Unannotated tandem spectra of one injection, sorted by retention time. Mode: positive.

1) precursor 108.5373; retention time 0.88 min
99.532 53
98.513 100
89.962 38
89.947 50
77.751 8

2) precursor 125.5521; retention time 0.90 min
106.997 40
105.038 80
102.970 52
99.003 100
89.944 56
88.955 94
84.958 68
78.996 60

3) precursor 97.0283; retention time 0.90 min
87.004 100

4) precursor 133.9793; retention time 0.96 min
133.979 91
126.168 6
126.046 100
125.973 56
124.980 99
106.961 55

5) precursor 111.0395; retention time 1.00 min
108.533 14
107.735 4
107.501 9
99.531 100
98.511 26
93.507 11
90.528 41
89.504 9
88.023 23
74.976 10

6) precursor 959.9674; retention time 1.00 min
959.973 100
957.991 72
950.483 21
941.504 18
922.145 24
880.613 28
866.677 19
805.950 18
783.393 18
677.981 18
592.051 33
585.756 26
485.965 22
480.475 32

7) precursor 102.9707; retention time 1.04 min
102.970 30
101.006 9
100.030 20
97.030 4
93.904 2
91.027 14
88.025 53
84.960 100
79.017 33

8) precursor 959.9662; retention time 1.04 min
959.980 100
958.034 7
957.989 15
950.624 5
815.675 10
797.665 16
785.484 8
770.982 4
765.706 9
695.672 5
650.697 7
566.971 10
525.912 12
467.923 12

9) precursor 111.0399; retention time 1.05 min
99.912 7
99.013 42
96.012 27
91.024 22
88.023 100
79.018 76
74.977 14

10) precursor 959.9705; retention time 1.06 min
959.968 100
957.967 11
950.006 7
901.295 11
887.614 10
838.204 15
830.765 8
826.953 7
784.679 10
765.693 9
747.724 7
693.949 11
683.702 7
678.948 6

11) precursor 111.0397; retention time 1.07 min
99.013 77
92.944 61
88.022 100
87.004 92
79.018 79

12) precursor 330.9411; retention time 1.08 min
329.189 17
320.891 18
313.924 23
312.931 99
303.187 21
299.987 18
299.091 19
297.164 18
294.917 100
276.906 57
258.901 18
230.878 19
220.937 19
183.901 24

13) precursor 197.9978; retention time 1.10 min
188.975 17
181.985 21
178.979 37
176.980 22
175.971 20
174.972 100
164.139 9
162.934 21
158.002 20
156.974 24
156.962 18
156.050 14
140.888 5

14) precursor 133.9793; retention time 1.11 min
133.977 35
125.005 100
113.058 50

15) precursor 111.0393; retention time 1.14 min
97.030 54
88.022 100
87.003 29
74.976 18

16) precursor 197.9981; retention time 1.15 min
195.178 6
194.901 17
192.986 16
184.959 26
182.009 21
176.184 5
176.029 18
174.977 100
156.960 12
156.827 4
152.032 21
138.960 14
108.023 4
84.957 21

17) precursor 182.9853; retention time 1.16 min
182.984 75
177.980 18
172.967 26
164.947 18
163.960 21
159.990 19
159.968 100
148.979 25
142.987 61
141.958 27
137.943 18
133.976 29
124.972 16
113.963 46

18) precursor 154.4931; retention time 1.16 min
145.010 48
143.861 20
135.991 72
127.034 12
113.965 100

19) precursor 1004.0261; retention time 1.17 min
984.908 8
944.989 14
943.987 100
903.552 9
789.976 10
785.691 10
766.186 13
621.932 7
493.144 7
157.084 34
157.051 12
86.914 7
84.910 11
83.057 13

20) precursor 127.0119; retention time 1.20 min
127.010 95
118.007 100
117.014 78
111.993 74
108.990 59
98.999 78
96.035 89
90.080 11
89.966 76
85.964 64
80.968 39

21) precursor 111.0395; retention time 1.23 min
109.036 13
100.061 3
100.033 28
97.029 72
92.992 9
91.029 11
88.024 100
79.019 43
74.977 7

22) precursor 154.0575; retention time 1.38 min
154.055 100
142.984 19
132.042 23
131.977 20
126.953 8
125.004 43
124.975 21
97.958 12

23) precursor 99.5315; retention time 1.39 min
97.032 100
90.527 52
88.521 54
77.179 8

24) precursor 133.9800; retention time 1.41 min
133.981 100
132.176 5
124.980 56
116.004 36
93.061 37

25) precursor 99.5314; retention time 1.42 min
99.533 79
97.007 33
90.525 28
88.021 100

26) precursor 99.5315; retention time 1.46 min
97.031 27
88.026 100
80.990 18
79.057 26
79.018 91

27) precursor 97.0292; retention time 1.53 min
89.884 19
78.998 100

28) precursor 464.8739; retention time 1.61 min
464.879 69
456.841 16
446.869 100
428.848 35
426.501 16
410.846 43
394.831 25
392.830 38
385.872 16
374.825 34
372.779 16
370.881 15
350.882 31
316.855 19

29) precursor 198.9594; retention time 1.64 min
198.957 40
196.900 26
194.997 96
192.990 41
191.939 33
187.005 25
182.995 34
176.981 36
174.983 100
170.968 43
138.958 37
135.972 37
130.976 41
86.954 35

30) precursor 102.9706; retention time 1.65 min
102.969 25
97.898 5
97.028 36
92.017 13
88.023 44
85.963 7
84.960 100
79.018 15

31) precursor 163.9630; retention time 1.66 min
163.963 28
161.997 31
144.010 54
143.049 57
142.987 55
133.980 100
124.971 55
104.966 42
86.068 43
84.959 62

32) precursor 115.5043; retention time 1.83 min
84.799 100

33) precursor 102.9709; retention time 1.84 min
100.037 10
97.028 23
89.076 3
88.023 43
84.993 9
84.960 100
79.097 2
79.019 10

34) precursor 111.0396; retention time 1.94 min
108.039 18
100.999 5
99.890 8
97.029 100
92.092 5
91.025 21
87.004 17
79.020 29

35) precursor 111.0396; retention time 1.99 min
100.033 31
99.993 30
97.102 8
97.028 33
88.023 100
79.018 50

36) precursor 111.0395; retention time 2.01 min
109.042 78
100.120 13
100.035 34
99.011 9
97.035 61
96.009 46
91.037 51
88.024 100
87.003 44
79.017 6

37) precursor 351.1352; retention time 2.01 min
351.135 100
349.182 85
347.920 19
329.889 20
328.736 20
315.866 17
315.114 19
312.831 28
292.903 25
272.884 17
266.817 17
248.888 20
247.062 18
181.024 20

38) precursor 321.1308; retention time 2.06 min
321.131 100
319.132 4
310.903 2
299.902 3
290.898 3
285.093 3
281.915 3
269.926 2
260.923 6
251.909 4
251.081 3
242.905 3
207.071 2
98.974 2

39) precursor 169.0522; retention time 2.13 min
169.051 100
164.923 3
160.992 20
152.982 17
151.985 5
151.950 9
147.038 24
128.988 21
126.890 7
125.025 15
106.963 21

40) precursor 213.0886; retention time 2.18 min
213.089 100
209.960 11
195.137 13
193.949 13
193.038 14
191.076 10
183.076 14
176.934 14
175.970 13
175.031 11
172.968 14
160.057 46
138.042 18
125.993 11

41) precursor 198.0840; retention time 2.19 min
198.084 100
192.991 4
189.038 1
181.989 2
179.970 2
176.969 2
176.070 17
175.028 2
174.983 4
169.075 2
154.057 10
145.161 2
95.023 2
93.073 2

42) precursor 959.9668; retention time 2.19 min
959.963 100
957.999 7
941.012 6
936.670 3
870.310 5
811.650 3
797.172 3
691.947 3
660.661 3
613.753 3
553.650 4
513.966 3
451.498 5
427.882 4

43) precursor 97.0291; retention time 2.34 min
79.001 100

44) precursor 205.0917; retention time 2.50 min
205.090 100
203.072 8
195.058 7
191.975 9
188.976 8
185.973 10
183.082 23
175.991 11
165.089 7
163.024 9
161.066 7
137.137 10
130.996 8
119.001 7

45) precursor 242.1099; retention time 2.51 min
242.111 100
231.927 10
225.062 12
216.993 11
214.118 14
198.078 9
196.912 13
194.905 15
172.968 9
168.067 10
167.063 27
159.029 10
154.056 12
97.050 14

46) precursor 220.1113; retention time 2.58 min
217.088 17
209.071 13
193.065 100
192.076 14
177.132 14
171.963 16
167.048 16
159.008 12
154.072 15
146.848 12
145.074 13
131.974 13
89.062 30
86.999 13

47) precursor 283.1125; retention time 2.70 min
278.943 36
269.919 38
263.903 30
260.112 78
251.077 52
249.114 49
233.066 100
221.874 34
211.955 33
207.051 36
203.853 31
189.045 43
185.910 46
156.011 74

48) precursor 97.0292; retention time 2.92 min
97.027 100
78.994 63

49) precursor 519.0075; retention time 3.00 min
519.003 11
517.000 11
509.501 10
507.936 10
507.499 100
498.996 19
498.500 66
463.288 13
457.415 12
432.848 10
404.492 10
395.488 25
358.960 13
352.796 11

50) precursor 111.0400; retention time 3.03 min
99.945 27
97.026 30
96.007 30
88.023 34
87.006 84
79.954 6
79.017 100

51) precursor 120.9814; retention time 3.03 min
120.982 34
103.987 4
102.973 52
102.026 4
102.011 3
100.068 3
88.023 4
86.993 6
84.997 3
84.960 100

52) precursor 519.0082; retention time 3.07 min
517.007 10
516.503 14
509.999 26
508.502 12
507.994 24
507.498 100
498.991 20
498.494 44
458.036 10
457.277 8
451.504 8
339.994 8
302.974 10
168.977 7

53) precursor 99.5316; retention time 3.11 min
97.096 5
97.026 51
97.009 8
88.023 100
79.020 16

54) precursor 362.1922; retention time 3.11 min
362.191 100
360.190 7
359.681 5
346.398 3
330.403 3
273.922 5
233.071 3
226.895 3
219.081 3
210.120 3
177.110 2
134.089 3
133.088 4
89.059 2

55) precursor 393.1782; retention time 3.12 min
391.257 35
390.891 60
372.897 100
371.195 41
370.677 69
370.184 58
358.201 40
355.928 36
348.658 49
319.841 37
292.895 31
290.890 32
263.078 32
212.926 33

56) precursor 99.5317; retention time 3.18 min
97.028 31
88.024 100
79.023 27

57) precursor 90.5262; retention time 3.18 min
90.522 27
88.023 100
79.019 89

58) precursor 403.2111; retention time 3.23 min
403.209 100
395.221 7
382.194 6
381.199 5
359.199 4
359.182 4
261.908 4
251.078 4
234.072 4
218.101 5
177.112 5
161.060 4
133.086 10
89.061 14

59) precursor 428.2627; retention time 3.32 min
309.189 5
283.175 4
265.169 4
239.147 6
221.140 20
178.114 6
177.114 61
155.099 6
134.093 5
133.086 100
131.072 5
107.071 4
90.064 4
89.060 43

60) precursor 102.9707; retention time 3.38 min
102.969 30
97.028 55
88.004 14
85.984 13
84.960 100
79.019 21

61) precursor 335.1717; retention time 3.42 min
335.170 100
333.065 72
321.121 6
303.107 5
284.131 5
277.098 13
251.078 4
233.070 22
218.098 6
196.086 5
189.045 9
174.073 7
133.088 4
89.061 5

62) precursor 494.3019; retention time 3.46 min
459.477 12
287.192 12
265.162 16
221.137 18
214.922 12
195.121 11
178.115 12
177.112 53
175.100 11
134.086 12
133.086 100
117.091 12
102.067 24
89.060 75

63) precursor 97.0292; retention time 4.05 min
97.027 100
80.518 16

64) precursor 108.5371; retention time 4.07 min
99.528 17
98.512 92
90.946 78
89.964 100
89.507 54

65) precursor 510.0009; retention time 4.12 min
508.005 21
507.499 100
498.985 11
498.490 61
469.419 12
463.812 12
396.861 11
277.099 13
251.079 28
233.066 22
225.064 12
207.053 13
177.114 18
164.091 12

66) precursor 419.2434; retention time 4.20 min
419.245 100
417.236 11
411.154 16
398.867 12
391.851 12
365.008 12
351.828 11
320.886 13
315.182 11
285.869 12
284.866 15
274.927 16
192.136 13
103.075 36

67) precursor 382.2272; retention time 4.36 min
382.226 100
379.717 6
368.887 7
366.866 8
364.899 7
329.905 10
315.007 7
308.903 6
300.372 7
253.153 8
245.133 6
206.888 7
177.107 7
103.075 14

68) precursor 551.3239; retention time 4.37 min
551.316 100
546.285 24
526.988 15
513.872 20
456.247 18
443.172 16
437.119 20
403.212 15
377.796 14
369.167 14
236.054 16
221.146 16
184.955 15
133.086 15

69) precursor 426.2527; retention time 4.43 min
426.250 100
424.244 12
423.743 20
423.217 12
406.155 14
338.207 12
332.389 12
284.854 9
260.164 10
217.120 16
205.146 12
161.117 9
147.100 24
103.078 9

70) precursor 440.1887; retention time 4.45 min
440.189 100
431.672 21
431.183 48
421.850 17
407.328 21
367.308 18
345.844 23
333.401 20
298.173 22
293.022 35
254.915 26
233.007 24
121.101 17
103.077 21

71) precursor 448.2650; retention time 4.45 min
448.265 100
446.278 7
445.773 7
440.199 6
428.848 6
419.164 7
410.825 6
410.735 8
374.809 8
345.896 6
305.830 6
271.919 14
159.096 7
117.094 8

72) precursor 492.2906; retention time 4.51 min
492.292 100
490.300 12
489.301 13
448.849 7
436.984 7
427.891 7
389.353 7
301.169 7
241.939 7
229.150 7
223.929 8
209.152 9
117.097 9
103.075 12

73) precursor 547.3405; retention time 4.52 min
528.913 31
526.988 42
433.804 25
387.897 34
387.306 34
231.147 31
177.109 31
173.097 25
158.096 25
147.103 41
133.086 41
117.092 33
103.077 100
89.057 32

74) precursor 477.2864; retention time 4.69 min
477.285 100
475.283 6
474.809 4
474.273 11
435.192 4
428.919 3
424.190 3
396.802 5
350.394 4
221.151 4
195.091 4
147.100 6
117.091 8
103.077 13

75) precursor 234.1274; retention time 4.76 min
227.957 56
225.933 100
224.115 84
224.037 55
223.155 93
216.945 57
214.907 53
212.964 58
207.053 62
198.932 48
178.058 88
175.107 85
101.057 44
97.103 84

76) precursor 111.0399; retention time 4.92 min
100.031 18
99.012 24
97.994 24
97.027 39
88.025 100
87.006 27
83.070 7

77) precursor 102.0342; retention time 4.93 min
88.024 100
84.961 82
79.112 16
79.018 79

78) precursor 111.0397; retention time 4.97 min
108.846 8
100.031 37
97.031 53
88.026 100
81.944 27
79.019 53

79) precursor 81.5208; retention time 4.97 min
80.033 100

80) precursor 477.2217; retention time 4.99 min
477.221 100
475.285 6
460.326 7
414.766 6
411.001 6
405.202 32
393.200 6
392.832 9
379.859 6
360.830 8
349.911 10
333.185 8
322.889 10
251.128 7

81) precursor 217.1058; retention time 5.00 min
217.104 100
198.961 4
185.126 7
104.018 2

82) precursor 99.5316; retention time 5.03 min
97.027 43
97.007 10
88.023 100
82.013 9
79.016 9

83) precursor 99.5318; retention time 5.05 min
97.031 56
88.025 100
87.005 11
83.013 16
79.019 81

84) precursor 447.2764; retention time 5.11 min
447.276 100
445.269 4
444.767 5
444.269 2
235.154 2
213.113 1
195.117 2
191.126 2
177.108 2
161.116 2
147.100 1
131.104 2
117.091 3
103.076 5

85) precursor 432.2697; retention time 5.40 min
432.267 100
430.765 3
429.763 5
429.257 3
375.201 3
293.122 3
267.165 2
191.129 3
147.103 3
143.109 3
117.091 4
103.077 3
101.058 4
87.042 3

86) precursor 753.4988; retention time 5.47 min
753.494 100
751.504 1
751.468 1
635.691 1
610.611 1
570.784 1
570.241 1
512.256 1
504.323 1
255.125 1
252.078 1
133.087 1
125.100 1
95.086 1

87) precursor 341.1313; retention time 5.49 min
341.132 80
339.286 20
323.114 14
293.864 14
289.131 16
277.855 15
232.928 12
208.965 15
196.901 18
190.954 100
172.941 19
154.930 17
136.920 22
135.115 14

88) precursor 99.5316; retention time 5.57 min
88.105 30
88.026 100
87.953 63
82.013 62
79.019 59

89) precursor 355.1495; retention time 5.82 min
355.150 100
339.384 5
337.138 5
328.853 4
303.151 4
272.840 4
232.964 4
208.961 6
190.955 28
174.966 6
172.942 13
154.935 4
142.936 11
136.924 4

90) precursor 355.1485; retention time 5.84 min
355.151 100
347.883 5
344.877 3
339.171 3
337.140 7
335.164 7
331.889 3
275.200 4
261.819 3
254.883 4
174.960 4
172.951 7
158.976 5
154.932 4

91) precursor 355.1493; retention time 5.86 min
355.150 100
353.194 9
341.898 9
319.135 9
264.869 8
263.240 9
260.917 12
254.122 11
249.094 10
190.960 17
172.947 10
154.097 10
142.937 18
99.986 9

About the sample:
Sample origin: Homo sapiens
Acquired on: maXis
Clinical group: healthy
Material: facial skin swab
Extract: ethanol-water 1:1
Method: C18 reverse phase, ESI positive, maXis
Study: Shiseido skin samples
